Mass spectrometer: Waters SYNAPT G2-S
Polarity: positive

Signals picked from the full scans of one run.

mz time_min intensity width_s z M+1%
249.1439 11.28 6.9e2 20 - -
252.1986 11.28 6.7e2 21 - -
327.1966 11.28 5.1e2 28 - -
266.1226 11.36 9.7e2 24 - -
326.9666 11.36 7.9e2 33 - -
468.3876 11.36 6.6e2 236 - -
309.1824 11.36 6.4e2 52 - -
538.1608 11.36 5.4e2 117 - -
358.1985 11.36 5.2e2 24 - -
231.2517 11.36 4.9e2 25 - -
224.1640 11.36 4.7e2 70 - -
151.8621 11.36 3.4e2 77 - -
160.9013 11.42 1.3e3 49 - -
177.1239 11.42 1.2e3 20 - -
194.8864 11.42 1.1e3 184 - -
192.8881 11.42 1.1e3 194 - -
407.2276 11.42 1.0e3 40 - -
335.1688 11.42 8.3e2 28 - -
290.1738 11.42 6.0e2 62 - -
170.1368 11.42 5.8e2 114 - -
219.1865 11.42 4.4e2 49 - -
212.1644 11.42 4.4e2 44 - -
407.3352 11.42 4.0e2 42 - -
209.0111 11.42 3.5e2 57 - -
261.1950 11.42 3.3e2 28 - -
356.1934 11.50 8.3e2 62 - -
537.1637 11.50 7.7e2 192 - -
261.1305 11.50 6.5e2 57 - -
239.1489 11.50 6.1e2 40 - -
271.2019 11.50 4.3e2 25 - -
515.5354 11.50 4.0e2 85 - -
356.1891 11.56 1.3e3 40 - -
340.1970 11.56 1.1e3 32 - -
246.1559 11.56 9.4e2 24 - -
751.2179 11.56 7.4e2 40 - -
354.1752 11.56 5.7e2 62 - -
354.2839 11.56 5.7e2 57 - -
187.1450 11.56 5.0e2 122 - -
287.1642 11.56 4.5e2 49 - -
363.3097 11.56 4.5e2 37 - -
340.1951 11.62 1.3e3 32 - -
121.0398 11.62 1.1e3 256 - -
282.1539 11.62 9.3e2 29 - -
664.4589 11.62 5.1e2 90 - -
614.1776 11.62 3.7e2 33 - -
311.2022 11.62 3.3e2 37 - -
297.1447 11.70 7.1e2 85 - -
764.2155 11.70 5.4e2 142 - -
184.1698 11.70 3.9e2 45 - -
594.2996 11.70 3.3e2 25 - -
134.1176 11.75 1.4e3 341 - -
613.1832 11.75 8.8e2 106 - -
283.1736 11.75 7.0e2 20 - -
214.1349 11.75 5.8e2 52 - -
401.2384 11.75 5.4e2 65 - -
710.1998 11.75 5.2e2 121 - -
180.1025 11.75 5.1e2 29 - -
235.9133 11.75 5.0e2 69 - -
195.1849 11.75 4.7e2 162 - -
120.1015 11.75 4.3e2 77 - -
236.1635 11.75 4.0e2 25 - -
219.1875 11.84 5.3e2 82 - -
209.2012 11.84 5.1e2 119 - -
343.0141 11.84 4.3e2 40 - -
231.0661 11.84 4.1e2 77 - -
130.0501 11.89 1.2e3 32 - -
272.1715 11.89 8.7e2 52 - -
127.0727 11.89 8.3e2 74 - -
430.0871 11.89 7.2e2 15 - -
154.0863 11.89 6.8e2 102 - -
237.1965 11.89 6.7e2 99 - -
800.2433 11.89 6.1e2 49 - -
268.9756 11.89 4.6e2 52 - -
766.1812 11.97 1.6e3 12 - -
228.0902 11.97 7.9e2 44 - -
195.1223 11.97 6.8e2 129 - -
568.1814 11.97 6.2e2 25 - -
221.0842 11.97 6.2e2 166 - -
268.9792 11.97 5.6e2 65 - -
371.1004 11.97 5.5e2 101 - -
309.1875 11.97 5.0e2 45 - -
357.0713 11.97 4.9e2 45 - -
226.1437 12.03 1.3e3 134 - -
429.2375 12.03 9.7e2 142 - -
309.2166 12.03 9.6e2 214 - -
176.8748 12.03 7.9e2 57 - -
119.0896 12.03 6.4e2 62 - -
168.0476 12.03 5.7e2 159 - -
236.1490 12.03 5.3e2 37 - -
133.1016 12.03 3.8e2 52 - -
209.1723 12.09 1.7e3 162 - -
297.1420 12.09 7.6e2 37 - -
401.2343 12.09 7.2e2 73 - -
351.0893 12.09 5.5e2 25 - -
324.3255 12.09 5.0e2 99 - -
139.1228 12.09 4.5e2 28 - -
600.4599 12.09 4.1e2 20 - -
354.2807 12.09 3.9e2 44 - -
148.0965 12.09 3.1e2 37 - -
601.3361 12.17 6.9e2 37 - -
338.1435 12.17 6.5e2 49 - -
232.1408 12.17 6.0e2 24 - -
105.0337 12.17 4.9e2 259 - -
149.0963 12.17 3.9e2 74 - -
261.1196 12.23 1.2e3 17 - -
305.1097 12.23 1.1e3 17 - -
512.4137 12.23 7.6e2 182 - -
210.1846 12.23 6.9e2 114 - -
397.2526 12.23 5.9e2 20 - -
310.1487 12.23 4.7e2 28 - -
165.0891 12.23 3.8e2 42 - -
429.2416 12.31 7.7e2 32 - -
322.2117 12.31 6.3e2 216 - -
283.1752 12.31 6.1e2 74 - -
343.0173 12.31 5.3e2 32 - -
227.2012 12.31 3.6e2 28 - -
614.1799 12.31 3.4e2 17 - -
194.1175 12.37 1.4e3 219 - -
102.0551 12.37 8.8e2 15 - -
445.2595 12.37 6.4e2 122 - -
170.1305 12.37 5.6e2 101 - -
285.3325 12.37 4.2e2 28 - -
351.0980 12.37 3.4e2 28 - -
247.0450 12.37 3.2e2 24 - -
170.1178 12.45 4.9e2 117 - -
129.1029 12.45 4.4e2 114 - -
343.9907 12.45 4.3e2 33 - -
252.1229 12.45 4.1e2 25 - -
235.1803 12.45 3.7e2 53 - -
266.9953 12.45 3.7e2 28 - -
251.0491 12.45 3.2e2 28 - -
185.1655 12.45 2.9e2 28 - -
212.2008 12.45 2.5e2 32 - -
127.0390 12.51 1.6e3 17 - -
130.0498 12.51 1.5e3 25 - -
357.0672 12.51 1.0e3 114 - -
195.1563 12.51 8.0e2 182 - -
272.1683 12.51 7.0e2 33 - -
403.0689 12.51 4.6e2 52 - -
223.0086 12.51 3.9e2 37 - -
427.3865 12.51 3.7e2 42 - -
838.2424 12.51 3.6e2 40 - -
384.2230 12.51 3.3e2 57 - -
375.0969 12.57 1.4e3 154 - -
329.1935 12.57 1.4e3 15 - -
328.6940 12.57 1.2e3 20 - -
309.1705 12.57 7.9e2 40 - -
176.1067 12.57 5.3e2 170 - -
536.1702 12.57 5.0e2 28 - -
489.2867 12.57 4.9e2 74 - -
176.1285 12.57 4.0e2 109 - -
324.3266 12.57 3.7e2 25 - -
187.1260 12.57 3.6e2 119 - -
182.9960 12.57 3.4e2 138 - -
601.3305 12.65 1.1e3 40 1 35
206.0352 12.65 9.1e2 142 - -
445.2633 12.65 6.0e2 28 - -
800.2519 12.65 5.4e2 37 - -
399.2491 12.65 4.6e2 72 - -
309.1817 12.70 6.3e2 33 - -
225.1960 12.70 6.1e2 142 - -
164.0923 12.70 5.9e2 105 - -
343.0134 12.70 4.3e2 35 - -
751.2217 12.78 7.1e2 105 - -
252.1953 12.78 5.9e2 215 - -
224.1323 12.78 5.8e2 32 - -
331.2009 12.78 5.7e2 28 - -
298.0972 12.78 5.4e2 28 - -
181.9982 12.78 5.1e2 192 - -
462.2887 12.78 4.8e2 57 - -
125.0596 12.78 4.7e2 33 - -
506.3139 12.78 4.7e2 73 - -
409.0609 12.78 4.6e2 49 - -
107.0851 12.78 4.3e2 78 - -
184.1696 12.78 4.1e2 53 - -
157.0431 12.78 3.7e2 28 - -
400.9830 12.78 3.1e2 101 - -
210.0891 12.84 1.5e3 32 - -
250.0928 12.84 1.5e3 15 - -
837.2434 12.84 9.0e2 33 - -
112.1125 12.84 7.0e2 32 - -
750.5236 12.84 4.5e2 41 - -
267.0035 12.84 3.8e2 37 - -
430.1588 12.84 3.7e2 69 - -
188.9880 12.84 3.1e2 28 - -
146.9813 12.92 1.6e3 15 - -
158.9510 12.92 1.0e3 97 - -
399.1428 12.92 9.4e2 15 - -
283.0117 12.92 6.2e2 106 - -
838.2309 12.92 4.9e2 65 - -
238.1798 12.92 4.8e2 142 - -
191.0185 12.92 4.3e2 89 - -
228.1037 12.92 3.8e2 37 - -
182.1179 12.92 3.6e2 49 - -
111.0917 12.98 6.0e2 118 - -
239.1486 12.98 5.7e2 154 - -
236.9281 12.98 5.5e2 73 - -
419.0378 12.98 5.2e2 40 - -
182.9869 12.98 5.2e2 157 - -
363.3089 12.98 4.9e2 85 - -
